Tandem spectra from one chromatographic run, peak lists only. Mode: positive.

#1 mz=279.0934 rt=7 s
minor: m/z 219.097
moderate: m/z 149.022 / 205.084 / 219.017 / 219.053
major: m/z 98.976 / 158.997 / 159.036 / 201.047 / 279.092

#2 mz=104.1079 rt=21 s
minor: m/z 59.074
moderate: m/z 58.065 / 60.081
major: m/z 104.104

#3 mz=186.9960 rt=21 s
moderate: m/z 186.993
major: m/z 104.993 / 112.896

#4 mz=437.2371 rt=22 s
minor: m/z 114.895 / 136.941 / 191.009 / 256.981 / 256.997 / 273.019 / 337.044 / 354.894 / 355.019 / 355.047 / 377.107
major: m/z 437.231

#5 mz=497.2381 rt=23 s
minor: m/z 218.944 / 234.917 / 235.015 / 300.947 / 314.998 / 316.996 / 332.897 / 332.956 / 333.047 / 398.927 / 398.982 / 399.118 / 437.026
moderate: m/z 136.940 / 316.923
major: m/z 497.234

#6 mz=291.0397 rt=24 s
moderate: m/z 192.964
major: m/z 291.041

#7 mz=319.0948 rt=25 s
minor: m/z 94.932 / 138.996 / 218.946 / 220.897 / 233.033 / 233.042 / 234.908 / 236.908 / 258.977 / 274.908 / 302.097
moderate: m/z 136.940 / 138.938 / 220.940
major: m/z 319.093

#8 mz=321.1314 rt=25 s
minor: m/z 112.993 / 136.980 / 140.935 / 220.950 / 236.918 / 238.878 / 239.072 / 262.979 / 280.046
moderate: m/z 138.937 / 235.035
major: m/z 321.132

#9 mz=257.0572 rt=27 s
minor: m/z 116.059 / 240.138
moderate: m/z 131.049 / 163.075 / 164.084 / 196.953 / 240.127
major: m/z 115.052 / 144.050 / 159.084

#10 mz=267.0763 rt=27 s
minor: m/z 177.050
major: m/z 267.077

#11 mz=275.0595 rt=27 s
minor: m/z 132.059
moderate: m/z 116.059 / 132.090 / 142.075 / 145.078 / 160.085 / 256.964
major: m/z 258.061

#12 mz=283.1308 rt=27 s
minor: m/z 114.965 / 171.025 / 201.094
moderate: m/z 163.029
major: m/z 283.128

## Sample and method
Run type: pooled QC
Method: positive ion mode
Title: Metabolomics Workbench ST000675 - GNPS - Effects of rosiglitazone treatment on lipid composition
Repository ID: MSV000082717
